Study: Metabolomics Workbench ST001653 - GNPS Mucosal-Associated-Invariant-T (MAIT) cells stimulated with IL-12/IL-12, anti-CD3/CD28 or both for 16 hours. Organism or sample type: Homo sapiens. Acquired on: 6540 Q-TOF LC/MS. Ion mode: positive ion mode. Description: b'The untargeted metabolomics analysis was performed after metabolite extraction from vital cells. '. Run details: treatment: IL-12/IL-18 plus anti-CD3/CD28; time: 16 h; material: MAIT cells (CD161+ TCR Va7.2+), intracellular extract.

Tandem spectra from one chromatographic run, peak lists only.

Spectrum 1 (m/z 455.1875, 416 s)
msms <- data.frame(mzs = c(97.0254, 136.0595, 155.0816, 206.9538, 340.9469, 363.8997, 364.0721, 368.7945, 421.7938, 437.8179),
  intensities = c(1000, 344, 556, 316, 376, 176, 140, 271, 521, 366))

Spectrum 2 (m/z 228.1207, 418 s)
msms <- data.frame(mzs = c(72.0803, 84.9594, 96.9949, 101.9479, 112.9000, 115.9795, 125.0545, 157.8251, 212.9480, 228.1169),
  intensities = c(145, 827, 340, 583, 1000, 308, 167, 157, 453, 474))

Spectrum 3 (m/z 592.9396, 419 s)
msms <- data.frame(mzs = c(77.0439, 136.0623, 205.9755, 250.0921, 300.8902, 480.0237, 525.0739, 529.2197, 560.9052, 563.6288),
  intensities = c(135, 644, 296, 617, 224, 1000, 164, 671, 763, 141))

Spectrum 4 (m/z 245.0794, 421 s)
msms <- data.frame(mzs = c(84.9605, 141.0976, 141.1323, 144.9147, 175.0134, 183.0349, 188.9070, 227.8702, 227.9299, 227.9759),
  intensities = c(211, 348, 64, 413, 56, 372, 272, 1000, 71, 44))

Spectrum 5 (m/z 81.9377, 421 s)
msms <- data.frame(mzs = c(76.4858, 76.5284, 81.9353),
  intensities = c(1000, 53, 451))

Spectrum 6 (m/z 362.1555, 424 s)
msms <- data.frame(mzs = c(102.0911, 130.0489, 131.0490, 181.0522, 202.9366, 206.0475, 280.8463, 297.8562, 320.7938, 325.7910),
  intensities = c(1000, 790, 563, 665, 972, 385, 460, 905, 627, 813))

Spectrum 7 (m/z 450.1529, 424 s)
msms <- data.frame(mzs = c(76.0203, 97.0653, 136.0636, 163.0202, 268.9325, 308.0903, 391.2178, 391.3825, 416.7967, 431.0729),
  intensities = c(623, 1000, 217, 217, 490, 203, 402, 160, 583, 204))

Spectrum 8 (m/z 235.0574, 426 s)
msms <- data.frame(mzs = c(66.0187, 71.0501, 102.8522, 116.9630, 117.0681, 152.0706, 175.9191, 178.1077, 208.8582, 218.9283),
  intensities = c(688, 1000, 251, 115, 99, 288, 521, 486, 917, 288))

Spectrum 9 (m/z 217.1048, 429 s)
msms <- data.frame(mzs = c(94.9777, 113.9079, 118.9228, 146.9217, 172.8790, 174.1269, 176.8505, 198.9292, 208.9254, 217.1046),
  intensities = c(782, 575, 443, 492, 637, 452, 708, 1000, 334, 390))

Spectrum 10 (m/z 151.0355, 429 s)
msms <- data.frame(mzs = c(65.9234, 66.0194, 67.0188, 68.9827, 82.0142, 84.9374, 104.9558, 123.9715, 135.0273, 135.9685),
  intensities = c(222, 506, 162, 1000, 219, 177, 238, 318, 343, 109))

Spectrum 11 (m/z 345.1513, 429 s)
msms <- data.frame(mzs = c(108.0395, 135.0526, 136.0633, 188.0907, 248.8504, 259.8041, 279.9290, 299.7923, 310.8767, 319.3113),
  intensities = c(301, 266, 994, 171, 1000, 396, 318, 279, 311, 647))

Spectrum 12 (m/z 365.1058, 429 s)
msms <- data.frame(mzs = c(101.0565, 136.0619, 153.0056, 203.0494, 214.9121, 271.1062, 280.3453, 343.7686, 349.9159, 365.1053),
  intensities = c(728, 645, 321, 1000, 718, 252, 397, 240, 266, 318))

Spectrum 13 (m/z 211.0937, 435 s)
msms <- data.frame(mzs = c(101.9402, 105.0343, 109.9823, 125.9962, 133.8275, 136.9294, 138.9635, 141.1656, 152.9790, 153.8421),
  intensities = c(293, 441, 229, 158, 210, 631, 765, 113, 1000, 128))

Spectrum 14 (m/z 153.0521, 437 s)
msms <- data.frame(mzs = c(68.0186, 70.9791, 72.9361, 85.9453, 85.9719, 85.9864, 122.9667, 123.0005, 127.0534, 135.9483),
  intensities = c(350, 679, 257, 919, 62, 69, 663, 61, 1000, 88))

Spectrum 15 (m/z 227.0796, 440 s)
msms <- data.frame(mzs = c(84.0436, 113.9636, 113.9859, 114.0098, 157.8890, 157.9042),
  intensities = c(1000, 753, 83, 80, 711, 228))

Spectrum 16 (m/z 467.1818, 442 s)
msms <- data.frame(mzs = c(124.0450, 130.0630, 136.0620, 140.0693, 164.0540, 186.0877, 217.0232, 225.9563, 368.0381, 467.1811),
  intensities = c(163, 391, 342, 253, 146, 250, 204, 263, 143, 1000))

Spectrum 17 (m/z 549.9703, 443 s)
msms <- data.frame(mzs = c(99.0322, 136.0617, 137.0651, 152.0589, 177.0679, 249.0573, 300.8853, 329.9341, 478.7654, 531.9646),
  intensities = c(220, 1000, 251, 232, 199, 209, 159, 156, 167, 388))

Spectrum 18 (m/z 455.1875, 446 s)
msms <- data.frame(mzs = c(81.0459, 136.0635, 153.1938, 236.0463, 268.1122, 329.7485, 365.7610, 370.7824, 378.8371, 455.1868),
  intensities = c(623, 382, 356, 365, 707, 1000, 521, 559, 375, 438))

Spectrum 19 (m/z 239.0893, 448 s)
msms <- data.frame(mzs = c(87.9754, 93.9956, 118.9174, 123.0088, 125.9377, 134.8912, 157.8033, 164.8990, 194.9991, 217.0072),
  intensities = c(376, 124, 1000, 931, 131, 334, 175, 470, 265, 142))

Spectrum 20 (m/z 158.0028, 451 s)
msms <- data.frame(mzs = c(60.9842, 70.0641, 72.9363, 72.9861, 73.0589, 84.9581, 95.9712, 106.9911, 116.9755, 117.9799),
  intensities = c(128, 127, 157, 1000, 103, 135, 167, 215, 323, 151))

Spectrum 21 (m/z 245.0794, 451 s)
msms <- data.frame(mzs = c(86.0950, 87.9623, 98.9836, 102.0901, 120.0816, 154.8727, 188.9022, 194.9697, 204.8827, 212.8703),
  intensities = c(467, 204, 502, 1000, 583, 727, 328, 606, 412, 111))

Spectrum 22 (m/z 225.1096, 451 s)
msms <- data.frame(mzs = c(104.9371, 136.9253, 139.9773, 152.9781, 153.9092, 156.8653, 156.8899, 166.9009, 167.1550, 180.0445),
  intensities = c(513, 350, 53, 423, 1000, 172, 671, 90, 74, 356))

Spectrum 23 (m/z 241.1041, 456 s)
msms <- data.frame(mzs = c(102.9418, 129.1676, 138.9833, 151.1245, 151.9183, 164.8691, 194.8683, 196.0990, 207.8259, 214.1666),
  intensities = c(938, 308, 706, 426, 544, 415, 1000, 406, 524, 579))

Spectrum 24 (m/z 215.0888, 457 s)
msms <- data.frame(mzs = c(69.0435, 96.9263, 113.0887, 131.0873, 140.9151, 155.0654, 158.1558, 161.9216, 198.1845, 198.9260),
  intensities = c(551, 411, 338, 475, 452, 552, 1000, 595, 620, 640))

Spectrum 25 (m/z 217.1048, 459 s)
msms <- data.frame(mzs = c(112.0047, 118.9180, 120.0313, 133.9220, 135.8906, 172.9690, 174.0827, 180.9726, 198.9265, 217.1034),
  intensities = c(561, 467, 177, 221, 262, 403, 499, 176, 1000, 706))

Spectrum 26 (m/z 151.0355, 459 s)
msms <- data.frame(mzs = c(64.9264, 66.0180, 66.9312, 67.0198, 68.9818, 69.9827, 70.9796, 103.0537, 104.9566, 110.0058),
  intensities = c(66, 297, 256, 171, 1000, 169, 187, 59, 192, 197))

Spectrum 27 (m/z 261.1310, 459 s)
msms <- data.frame(mzs = c(84.9578, 92.9000, 99.9688, 134.0946, 144.8642, 186.0895, 189.8795, 195.9901, 233.0906, 261.1298),
  intensities = c(133, 656, 491, 367, 205, 249, 301, 311, 337, 1000))

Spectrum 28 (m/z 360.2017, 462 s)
msms <- data.frame(mzs = c(85.0626, 102.0922, 124.1206, 185.0425, 203.0540, 220.0791, 235.9082, 260.1132, 276.8145, 360.2015),
  intensities = c(264, 534, 402, 338, 283, 686, 559, 1000, 451, 310))

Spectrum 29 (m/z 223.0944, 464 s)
msms <- data.frame(mzs = c(97.9693, 107.0477, 119.9296, 133.9117, 137.0154, 137.9632, 141.9353, 149.0247, 153.9077, 194.8642),
  intensities = c(1000, 644, 625, 785, 462, 891, 681, 446, 207, 555))

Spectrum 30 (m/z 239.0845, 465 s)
msms <- data.frame(mzs = c(76.0854, 84.9578, 108.0793, 156.8874, 172.8614, 194.8684, 217.8725, 221.8723, 222.0553, 222.1076),
  intensities = c(187, 744, 1000, 559, 145, 145, 542, 103, 700, 674))

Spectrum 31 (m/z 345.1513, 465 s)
msms <- data.frame(mzs = c(84.0434, 86.0965, 136.0614, 136.0746, 138.0548, 157.0285, 210.9170, 275.8374, 288.8359, 330.2729),
  intensities = c(224, 640, 1000, 705, 478, 236, 146, 165, 194, 228))

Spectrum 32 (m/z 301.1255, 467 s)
msms <- data.frame(mzs = c(131.9289, 172.9304, 180.0675, 200.0326, 226.8246, 260.1301, 266.9027, 276.0500, 284.8730, 301.1281),
  intensities = c(333, 359, 424, 653, 443, 402, 309, 302, 321, 1000))

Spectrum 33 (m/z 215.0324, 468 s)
msms <- data.frame(mzs = c(84.9600, 111.0436, 113.0090, 136.9847, 144.9363, 157.0274, 170.0899, 181.9217, 198.9296, 208.9198),
  intensities = c(452, 427, 373, 390, 446, 555, 430, 358, 1000, 186))

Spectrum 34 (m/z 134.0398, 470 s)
msms <- data.frame(mzs = c(60.9856, 74.0219, 75.0011, 75.0327, 80.0478, 86.0155, 88.9922, 91.0543, 92.8988, 102.0124),
  intensities = c(1000, 348, 794, 37, 87, 83, 220, 257, 117, 81))

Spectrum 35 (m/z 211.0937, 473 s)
msms <- data.frame(mzs = c(83.9281, 84.0432, 84.9606, 96.9630, 113.0205, 120.9621, 122.9666, 138.9644, 152.9798, 156.0518),
  intensities = c(335, 257, 261, 302, 292, 290, 537, 715, 1000, 340))

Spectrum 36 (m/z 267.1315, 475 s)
msms <- data.frame(mzs = c(122.0794, 136.9286, 177.8883, 181.9125, 188.9116, 211.1381, 222.9175, 226.9242, 232.8966, 267.1310),
  intensities = c(1000, 381, 344, 384, 424, 569, 410, 811, 449, 469))

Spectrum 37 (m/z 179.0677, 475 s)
msms <- data.frame(mzs = c(86.0135, 93.9732, 94.9625, 95.9729, 97.9328, 120.0817, 120.9528, 135.0957, 138.9633, 140.9599),
  intensities = c(234, 296, 314, 668, 318, 220, 1000, 255, 457, 518))

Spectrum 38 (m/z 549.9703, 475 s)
msms <- data.frame(mzs = c(98.0954, 136.0600, 348.8163, 436.2520, 451.9889, 482.6704, 483.1913, 486.3340, 496.7906, 531.9628),
  intensities = c(710, 973, 413, 1000, 345, 474, 820, 327, 707, 434))

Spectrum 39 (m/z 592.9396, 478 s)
msms <- data.frame(mzs = c(136.0616, 313.0414, 462.8718, 489.7220, 502.7132, 530.1219, 530.3969, 535.2633, 536.6719, 559.8582),
  intensities = c(423, 862, 643, 459, 954, 1000, 629, 590, 476, 419))

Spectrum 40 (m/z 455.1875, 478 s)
msms <- data.frame(mzs = c(80.9470, 83.0490, 129.1007, 136.0611, 366.0080, 381.7888, 388.9179, 403.0692, 417.1173, 455.1848),
  intensities = c(395, 731, 536, 1000, 256, 245, 726, 298, 327, 994))

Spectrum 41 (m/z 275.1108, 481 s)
msms <- data.frame(mzs = c(84.0442, 85.0273, 100.0210, 103.0344, 108.9956, 184.8860, 210.8477, 216.8516, 243.0814, 275.1084),
  intensities = c(348, 810, 655, 991, 648, 379, 794, 1000, 616, 686))

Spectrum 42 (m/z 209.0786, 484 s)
msms <- data.frame(mzs = c(93.0448, 120.9541, 122.0992, 125.0959, 137.9604, 138.9662, 147.8690, 149.9023, 170.9893, 175.0040),
  intensities = c(313, 316, 445, 513, 263, 1000, 255, 502, 364, 343))

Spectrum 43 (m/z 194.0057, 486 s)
msms <- data.frame(mzs = c(69.0318, 84.9591, 111.0105, 122.9678, 132.9029, 135.0793, 149.9068, 152.8991, 153.0372, 153.9825),
  intensities = c(375, 199, 228, 1000, 55, 38, 114, 73, 50, 221))

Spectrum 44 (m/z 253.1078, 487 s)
msms <- data.frame(mzs = c(84.9598, 98.0968, 105.0687, 125.0718, 140.9184, 167.0641, 170.9245, 198.8867, 208.9834, 210.1119),
  intensities = c(1000, 374, 504, 283, 291, 436, 344, 304, 483, 200))

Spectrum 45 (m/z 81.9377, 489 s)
msms <- data.frame(mzs = c(65.9654, 65.9868, 81.9380),
  intensities = c(1000, 91, 507))

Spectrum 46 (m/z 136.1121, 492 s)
msms <- data.frame(mzs = c(60.9848, 72.9380, 81.9368, 84.9573, 108.0791, 118.9189, 119.0341, 120.9525, 121.0925, 136.1105),
  intensities = c(259, 222, 1000, 424, 218, 477, 473, 322, 352, 771))

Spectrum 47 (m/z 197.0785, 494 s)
msms <- data.frame(mzs = c(60.0323, 84.9796, 96.0783, 96.9611, 120.9531, 122.9418, 132.9043, 139.9626, 140.9573, 150.9628),
  intensities = c(549, 465, 703, 1000, 847, 711, 723, 537, 373, 354))

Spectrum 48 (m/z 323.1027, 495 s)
msms <- data.frame(mzs = c(102.0890, 111.0422, 118.0862, 136.0600, 145.0175, 198.0831, 205.9291, 233.0671, 277.0960, 278.0986),
  intensities = c(224, 349, 246, 682, 1000, 237, 677, 696, 696, 265))

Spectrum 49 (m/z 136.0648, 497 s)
msms <- data.frame(mzs = c(81.9375, 93.0449, 96.9791, 104.0086, 104.0552, 108.9961, 119.0357, 120.9526, 121.0889, 122.0499),
  intensities = c(554, 503, 93, 1000, 64, 317, 655, 736, 427, 237))

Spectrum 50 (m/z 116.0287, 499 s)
msms <- data.frame(mzs = c(60.9881, 70.0637, 70.0774, 72.0798, 72.9389, 72.9868, 73.0630, 75.0043, 86.0171, 98.9527),
  intensities = c(493, 409, 110, 440, 49, 1000, 251, 675, 409, 704))

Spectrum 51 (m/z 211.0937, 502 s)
msms <- data.frame(mzs = c(70.0650, 84.9578, 94.9638, 97.9379, 105.0302, 147.9037, 152.9738, 154.9733, 162.0906, 167.8758),
  intensities = c(739, 412, 379, 648, 306, 534, 200, 509, 745, 1000))

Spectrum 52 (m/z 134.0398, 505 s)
msms <- data.frame(mzs = c(60.9868, 64.9283, 75.0010, 86.0185, 90.9968, 92.8995, 93.0108, 96.0785, 102.0099, 119.0319),
  intensities = c(1000, 161, 585, 321, 163, 211, 179, 195, 176, 140))

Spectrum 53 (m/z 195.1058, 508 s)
msms <- data.frame(mzs = c(83.9683, 85.9453, 92.9665, 98.9894, 100.0171, 100.0644, 106.9522, 107.0072, 128.9836, 135.1144),
  intensities = c(87, 98, 204, 452, 1000, 45, 134, 76, 510, 213))

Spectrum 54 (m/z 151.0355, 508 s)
msms <- data.frame(mzs = c(60.9854, 66.0183, 68.9822, 69.9834, 70.9399, 70.9792, 84.9287, 91.0540, 105.9588, 110.0069),
  intensities = c(154, 1000, 846, 113, 384, 517, 120, 94, 165, 236))

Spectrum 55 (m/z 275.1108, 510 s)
msms <- data.frame(mzs = c(76.0407, 84.0443, 100.9906, 145.0143, 165.1037, 189.0426, 216.8594, 216.9379, 217.1042, 275.1103),
  intensities = c(49, 67, 75, 102, 46, 73, 39, 47, 126, 1000))

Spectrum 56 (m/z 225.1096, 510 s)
msms <- data.frame(mzs = c(84.9589, 97.9672, 106.0735, 136.0632, 137.0141, 138.9625, 151.0335, 156.8885, 209.0023, 225.1087),
  intensities = c(778, 1000, 614, 734, 375, 135, 233, 180, 703, 602))

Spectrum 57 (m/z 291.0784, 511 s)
msms <- data.frame(mzs = c(121.0404, 140.9558, 159.0304, 160.1343, 234.0741, 247.0896, 247.9643, 254.8843, 259.1148, 274.2377),
  intensities = c(843, 638, 1000, 745, 380, 641, 848, 715, 213, 723))

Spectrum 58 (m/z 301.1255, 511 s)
msms <- data.frame(mzs = c(85.0643, 95.0466, 112.9897, 117.0686, 123.1157, 156.8906, 186.8911, 193.8843, 208.8529, 258.1690),
  intensities = c(379, 630, 264, 409, 559, 892, 1000, 563, 522, 481))

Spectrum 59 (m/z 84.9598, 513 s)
msms <- data.frame(mzs = c(65.6454, 66.2500, 74.2465, 84.9578),
  intensities = c(51, 32, 90, 1000))

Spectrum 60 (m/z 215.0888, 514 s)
msms <- data.frame(mzs = c(70.0642, 83.0481, 84.9585, 105.9595, 114.0902, 115.0451, 140.0282, 144.9134, 174.9648, 198.9292),
  intensities = c(525, 452, 1000, 349, 369, 343, 621, 454, 416, 700))

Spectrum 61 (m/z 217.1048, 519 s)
msms <- data.frame(mzs = c(84.9960, 93.0677, 101.0585, 112.9899, 134.1169, 134.9543, 136.9212, 180.9315, 192.0882, 217.1040),
  intensities = c(604, 561, 554, 443, 591, 585, 474, 352, 321, 1000))

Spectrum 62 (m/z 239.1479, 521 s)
msms <- data.frame(mzs = c(74.9290, 84.0795, 89.0614, 94.0286, 97.9894, 113.9084, 128.0681, 133.9094, 160.9132, 180.9213),
  intensities = c(660, 906, 598, 723, 410, 1000, 464, 558, 468, 576))

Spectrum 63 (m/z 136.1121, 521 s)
msms <- data.frame(mzs = c(60.9853, 62.9886, 73.0115, 79.9410, 81.9392, 117.0029, 118.9177, 120.9523, 121.0414, 121.0903),
  intensities = c(346, 450, 1000, 319, 772, 373, 240, 628, 811, 957))

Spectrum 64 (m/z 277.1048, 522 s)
msms <- data.frame(mzs = c(70.0666, 84.9589, 110.0086, 125.9939, 129.1024, 175.8669, 178.0814, 219.8027, 240.1368, 263.1325),
  intensities = c(789, 357, 406, 538, 1000, 431, 613, 475, 154, 229))

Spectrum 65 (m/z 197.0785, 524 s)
msms <- data.frame(mzs = c(86.9427, 87.9594, 96.9608, 116.9763, 117.0675, 123.0533, 179.9043, 180.9192, 181.9858, 182.1482),
  intensities = c(222, 224, 1000, 213, 322, 458, 389, 390, 221, 265))

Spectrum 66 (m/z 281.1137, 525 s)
msms <- data.frame(mzs = c(74.0246, 87.0458, 89.0570, 136.0591, 149.0581, 183.9341, 213.1441, 230.9558, 235.0677, 264.1239),
  intensities = c(463, 777, 1000, 393, 658, 435, 639, 573, 630, 659))

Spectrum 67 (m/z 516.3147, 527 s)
msms <- data.frame(mzs = c(72.0807, 299.8995, 369.2445, 385.2964, 400.8051, 410.2124, 422.1294, 461.2397, 468.2073, 516.3156),
  intensities = c(168, 147, 182, 424, 177, 300, 438, 361, 315, 1000))

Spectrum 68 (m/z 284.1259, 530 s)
msms <- data.frame(mzs = c(80.9461, 96.9601, 98.0952, 118.9449, 123.0106, 154.0625, 173.9339, 184.0981, 196.9966, 218.8791),
  intensities = c(1000, 723, 524, 758, 912, 885, 745, 613, 579, 855))

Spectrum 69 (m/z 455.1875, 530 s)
msms <- data.frame(mzs = c(116.0697, 168.0964, 189.0984, 292.8015, 400.8332, 403.8171, 414.8024, 419.8640, 422.6850, 455.1851),
  intensities = c(830, 217, 401, 1000, 276, 356, 336, 282, 603, 887))

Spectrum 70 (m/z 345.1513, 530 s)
msms <- data.frame(mzs = c(84.9098, 157.0147, 225.0105, 245.0475, 249.8340, 283.8681, 288.7939, 288.8493, 288.8831, 310.8721),
  intensities = c(554, 729, 799, 805, 1000, 682, 564, 785, 427, 506))

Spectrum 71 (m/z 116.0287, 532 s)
msms <- data.frame(mzs = c(72.9870, 73.0207, 75.0020, 75.0232, 98.9730, 100.9895, 109.1490),
  intensities = c(816, 48, 1000, 901, 74, 627, 180))

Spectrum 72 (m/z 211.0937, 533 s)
msms <- data.frame(mzs = c(79.9794, 82.9788, 107.9847, 120.9547, 138.9649, 148.9070, 150.9117, 170.9422, 171.0954, 211.0968),
  intensities = c(339, 469, 801, 607, 575, 687, 840, 366, 673, 1000))

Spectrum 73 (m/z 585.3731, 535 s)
msms <- data.frame(mzs = c(97.0521, 166.1563, 184.1715, 202.1001, 284.1863, 354.7321, 440.6997, 472.7623, 505.1477, 585.3721),
  intensities = c(101, 152, 85, 97, 357, 159, 182, 122, 111, 1000))

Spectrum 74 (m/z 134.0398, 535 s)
msms <- data.frame(mzs = c(60.9875, 75.0015, 77.0385, 78.0402, 79.0380, 86.0175, 88.0124, 88.9613, 120.0792, 121.0896),
  intensities = c(348, 936, 1000, 233, 511, 431, 402, 404, 474, 321))

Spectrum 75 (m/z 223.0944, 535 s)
msms <- data.frame(mzs = c(77.0391, 93.9747, 97.9449, 102.0904, 114.0533, 121.9729, 133.9107, 150.0267, 198.8860, 207.1031),
  intensities = c(836, 524, 428, 699, 836, 1000, 539, 516, 548, 366))

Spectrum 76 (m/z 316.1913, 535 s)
msms <- data.frame(mzs = c(70.0647, 84.0790, 99.0426, 112.9899, 116.1068, 117.1088, 233.8546, 241.8397, 246.1182, 297.8262),
  intensities = c(1000, 463, 631, 515, 712, 443, 603, 796, 426, 548))

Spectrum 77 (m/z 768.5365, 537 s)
msms <- data.frame(mzs = c(70.0641, 80.9464, 136.0603, 261.1239, 296.7291, 468.3472, 618.9271, 716.2196, 724.8965, 768.5342),
  intensities = c(159, 137, 248, 131, 107, 143, 234, 114, 281, 1000))

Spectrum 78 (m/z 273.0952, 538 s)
msms <- data.frame(mzs = c(84.9571, 134.0953, 144.1114, 145.1033, 155.9838, 157.0742, 158.8856, 172.9344, 234.9277, 273.0926),
  intensities = c(167, 1000, 147, 352, 519, 188, 238, 930, 643, 424))

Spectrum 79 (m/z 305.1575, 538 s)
msms <- data.frame(mzs = c(68.9633, 84.0430, 114.0553, 137.9283, 157.1690, 201.8614, 201.8840, 219.8892, 279.8547, 305.1555),
  intensities = c(354, 678, 339, 448, 360, 433, 845, 642, 276, 1000))

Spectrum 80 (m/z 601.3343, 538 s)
msms <- data.frame(mzs = c(136.0629, 191.9657, 196.1126, 449.4999, 474.1859, 497.8569, 507.8041, 544.7834, 582.7519, 584.1833),
  intensities = c(1000, 259, 767, 309, 294, 916, 415, 280, 337, 485))

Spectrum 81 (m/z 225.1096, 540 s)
msms <- data.frame(mzs = c(110.0265, 114.0887, 123.0259, 125.0722, 140.8924, 148.1122, 153.9462, 156.8884, 186.0754, 206.8931),
  intensities = c(342, 481, 271, 692, 281, 419, 119, 1000, 667, 191))

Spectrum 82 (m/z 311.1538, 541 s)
msms <- data.frame(mzs = c(97.0245, 112.9907, 137.0704, 151.0502, 160.0429, 213.0878, 222.9158, 261.8506, 276.9066, 311.1560),
  intensities = c(755, 479, 459, 423, 394, 489, 436, 488, 650, 1000))

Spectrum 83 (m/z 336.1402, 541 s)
msms <- data.frame(mzs = c(110.0706, 130.0521, 186.8598, 198.1850, 201.8842, 209.0777, 235.1445, 236.1255, 274.2387, 291.9313),
  intensities = c(278, 456, 167, 557, 741, 1000, 412, 308, 169, 966))

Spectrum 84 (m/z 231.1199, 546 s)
msms <- data.frame(mzs = c(112.0740, 119.1295, 132.9044, 132.9267, 156.8873, 172.9324, 174.0035, 182.9345, 184.9269, 231.1197),
  intensities = c(105, 37, 169, 38, 101, 225, 33, 216, 146, 1000))

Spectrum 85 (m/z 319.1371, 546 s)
msms <- data.frame(mzs = c(70.0639, 176.0654, 183.0197, 189.0393, 256.8930, 275.1075, 284.8696, 303.1392, 306.8900, 319.1375),
  intensities = c(333, 192, 165, 166, 352, 204, 360, 248, 186, 1000))

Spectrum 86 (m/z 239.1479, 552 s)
msms <- data.frame(mzs = c(70.0646, 89.0634, 93.0570, 108.9736, 134.0213, 145.0486, 156.8885, 199.1024, 202.1080, 225.0412),
  intensities = c(269, 325, 460, 446, 277, 414, 312, 295, 1000, 305))

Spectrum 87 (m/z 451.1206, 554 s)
msms <- data.frame(mzs = c(112.0511, 148.0613, 155.0688, 265.1013, 327.1629, 331.1712, 333.1250, 361.7426, 371.1612, 451.1205),
  intensities = c(128, 68, 135, 114, 77, 177, 58, 66, 141, 1000))

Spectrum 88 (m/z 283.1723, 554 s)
msms <- data.frame(mzs = c(74.0611, 83.0730, 89.0611, 90.9747, 104.9560, 112.0759, 133.0855, 167.0264, 179.0360, 206.9172),
  intensities = c(95, 129, 1000, 135, 123, 162, 281, 113, 106, 116))

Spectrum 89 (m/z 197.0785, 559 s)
msms <- data.frame(mzs = c(74.9310, 81.0687, 92.9995, 102.9440, 107.0856, 111.0087, 138.9611, 139.1471, 150.9603, 151.0051),
  intensities = c(1000, 691, 925, 353, 760, 809, 872, 176, 203, 370))

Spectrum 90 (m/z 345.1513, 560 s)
msms <- data.frame(mzs = c(97.0269, 110.0825, 113.0711, 136.0616, 197.0695, 225.9678, 233.1164, 290.7928, 328.1996, 345.1507),
  intensities = c(149, 147, 257, 359, 274, 115, 148, 150, 134, 1000))

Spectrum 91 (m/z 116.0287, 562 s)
msms <- data.frame(mzs = c(60.9871, 67.9354, 67.9513, 70.0668, 70.0901, 71.0699, 72.0493, 72.0822, 76.9961, 88.9801),
  intensities = c(1000, 470, 104, 478, 54, 404, 87, 294, 369, 194))

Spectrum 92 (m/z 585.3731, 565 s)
msms <- data.frame(mzs = c(132.0344, 235.0632, 284.1800, 327.2933, 404.2178, 484.3104, 495.1789, 540.7588, 563.5147, 585.3704),
  intensities = c(213, 236, 306, 217, 365, 395, 199, 417, 306, 1000))

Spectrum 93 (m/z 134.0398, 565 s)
msms <- data.frame(mzs = c(60.9851, 62.9804, 73.0273, 75.0018, 79.0524, 88.0120, 89.0171, 93.0132, 118.9200, 121.0889),
  intensities = c(499, 158, 373, 1000, 369, 262, 432, 93, 791, 413))

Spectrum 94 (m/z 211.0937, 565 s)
msms <- data.frame(mzs = c(70.0622, 72.0812, 86.0939, 122.9497, 122.9692, 124.9624, 132.0919, 152.9792, 156.9762, 164.1036),
  intensities = c(509, 340, 218, 279, 280, 517, 768, 1000, 504, 382))

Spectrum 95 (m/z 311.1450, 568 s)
msms <- data.frame(mzs = c(83.0676, 84.0829, 85.0640, 125.0571, 133.0844, 141.0644, 207.0587, 246.1162, 260.8968, 311.1449),
  intensities = c(435, 570, 441, 322, 638, 267, 365, 248, 258, 1000))

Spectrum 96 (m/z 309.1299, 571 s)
msms <- data.frame(mzs = c(62.9798, 98.9756, 164.0514, 176.0548, 188.8678, 220.8621, 221.0759, 241.1061, 250.9109, 309.1299),
  intensities = c(545, 964, 841, 610, 761, 912, 875, 749, 1000, 736))

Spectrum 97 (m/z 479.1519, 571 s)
msms <- data.frame(mzs = c(84.0439, 85.0844, 314.0012, 319.1888, 326.2408, 360.9124, 397.8380, 400.7493, 403.7965, 479.1535),
  intensities = c(200, 156, 350, 204, 377, 135, 182, 163, 158, 1000))

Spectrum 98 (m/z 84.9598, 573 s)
msms <- data.frame(mzs = c(84.9608, 85.0146),
  intensities = c(1000, 31))

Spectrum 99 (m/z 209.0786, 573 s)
msms <- data.frame(mzs = c(65.0372, 67.0520, 92.9495, 97.9349, 100.9881, 111.0792, 120.9528, 127.9548, 138.9628, 161.9165),
  intensities = c(585, 362, 281, 302, 312, 272, 1000, 306, 421, 259))

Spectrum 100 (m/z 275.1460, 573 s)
msms <- data.frame(mzs = c(81.0689, 84.9591, 99.0436, 131.0493, 187.1307, 189.0417, 213.0065, 217.0732, 238.8737, 275.1487),
  intensities = c(157, 268, 255, 138, 291, 159, 180, 194, 141, 1000))

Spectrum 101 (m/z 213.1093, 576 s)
msms <- data.frame(mzs = c(84.0782, 84.9604, 107.0507, 122.9478, 126.1220, 139.9646, 140.9165, 140.9614, 146.9725, 213.1071),
  intensities = c(312, 501, 738, 285, 293, 491, 1000, 543, 400, 468))

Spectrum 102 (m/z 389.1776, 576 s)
msms <- data.frame(mzs = c(86.0939, 88.0382, 123.0773, 177.1329, 187.0288, 294.8756, 308.8428, 344.3007, 355.8036, 389.1773),
  intensities = c(59, 61, 82, 70, 54, 41, 54, 145, 86, 1000))

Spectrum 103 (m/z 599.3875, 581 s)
msms <- data.frame(mzs = c(90.9771, 136.0589, 166.1549, 184.1670, 298.2037, 374.9347, 448.3125, 499.2996, 527.9048, 599.3868),
  intensities = c(104, 91, 114, 213, 124, 98, 187, 144, 100, 1000))

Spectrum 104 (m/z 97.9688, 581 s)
msms <- data.frame(mzs = c(64.0174, 64.0599, 81.9596, 94.9649),
  intensities = c(1000, 61, 619, 107))

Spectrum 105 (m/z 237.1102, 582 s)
msms <- data.frame(mzs = c(84.0816, 84.9602, 88.0728, 118.0626, 137.0261, 146.9246, 153.0912, 179.9031, 180.8941, 206.9455),
  intensities = c(733, 967, 496, 941, 580, 640, 517, 757, 1000, 435))

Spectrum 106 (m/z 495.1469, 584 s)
msms <- data.frame(mzs = c(84.0800, 228.0457, 239.0844, 283.1503, 347.3654, 360.8755, 375.1971, 428.2617, 447.7164, 495.1456),
  intensities = c(109, 128, 104, 85, 127, 66, 85, 89, 82, 1000))

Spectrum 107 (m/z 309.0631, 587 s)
msms <- data.frame(mzs = c(83.0475, 102.0894, 129.1032, 181.0794, 184.0043, 193.0445, 234.1765, 250.9106, 265.8734, 276.8919),
  intensities = c(392, 521, 563, 471, 766, 391, 730, 1000, 392, 661))

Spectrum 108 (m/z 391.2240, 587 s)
msms <- data.frame(mzs = c(102.0551, 113.9941, 118.0849, 181.1199, 248.0600, 274.1112, 288.1576, 304.8570, 313.2499, 340.7639),
  intensities = c(463, 344, 666, 867, 521, 653, 626, 466, 1000, 641))

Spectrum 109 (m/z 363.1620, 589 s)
msms <- data.frame(mzs = c(68.0578, 99.0795, 153.0932, 187.0591, 251.8268, 260.0875, 272.9113, 277.0909, 346.2206, 363.1595),
  intensities = c(104, 195, 119, 190, 212, 121, 165, 141, 311, 1000))

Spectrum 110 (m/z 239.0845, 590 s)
msms <- data.frame(mzs = c(79.0548, 81.0685, 112.9190, 144.9920, 153.9983, 155.1158, 173.0937, 194.8583, 222.0364, 230.2466),
  intensities = c(457, 147, 1000, 494, 235, 368, 516, 221, 403, 318))

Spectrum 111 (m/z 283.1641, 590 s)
msms <- data.frame(mzs = c(73.0284, 126.9832, 134.0937, 160.0403, 202.0324, 207.0667, 208.9156, 215.2328, 226.9082, 268.1846),
  intensities = c(732, 334, 501, 447, 851, 1000, 605, 199, 566, 445))

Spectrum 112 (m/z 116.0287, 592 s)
msms <- data.frame(mzs = c(61.0415, 62.9802, 68.0053, 70.0651, 70.0925, 70.8787, 75.0009, 75.0115, 76.9278, 76.9549),
  intensities = c(118, 290, 261, 1000, 68, 41, 222, 116, 665, 56))

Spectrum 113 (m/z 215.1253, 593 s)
msms <- data.frame(mzs = c(81.9488, 89.0566, 97.0641, 99.0995, 108.0892, 109.1024, 112.0752, 122.0956, 164.0693, 215.1253),
  intensities = c(414, 466, 504, 630, 1000, 830, 852, 697, 443, 534))

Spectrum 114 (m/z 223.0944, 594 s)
msms <- data.frame(mzs = c(80.0491, 84.9599, 97.9447, 137.1043, 137.9635, 149.0221, 153.9068, 161.0250, 161.0960, 216.1237),
  intensities = c(267, 573, 913, 110, 503, 428, 1000, 738, 584, 119))

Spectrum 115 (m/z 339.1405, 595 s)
msms <- data.frame(mzs = c(87.0419, 127.0730, 143.0697, 200.0064, 201.0216, 211.0952, 254.1369, 283.7216, 302.8879, 339.1382),
  intensities = c(1000, 394, 413, 714, 530, 485, 354, 354, 721, 671))

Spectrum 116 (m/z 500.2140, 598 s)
msms <- data.frame(mzs = c(88.0384, 109.0637, 253.1317, 256.0891, 308.2000, 387.1291, 388.1349, 396.0235, 467.3523, 500.2117),
  intensities = c(314, 219, 160, 357, 207, 418, 187, 181, 179, 1000))

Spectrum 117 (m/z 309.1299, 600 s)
msms <- data.frame(mzs = c(84.9586, 88.0390, 97.9689, 125.0204, 162.9475, 181.0303, 185.0890, 210.0803, 222.1468, 309.1296),
  intensities = c(177, 339, 117, 172, 269, 141, 161, 166, 171, 1000))

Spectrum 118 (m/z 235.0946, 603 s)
msms <- data.frame(mzs = c(104.0409, 116.0532, 118.0664, 151.9155, 152.9016, 162.0889, 177.1963, 216.9355, 219.8631),
  intensities = c(74, 285, 502, 127, 1000, 399, 106, 120, 109))
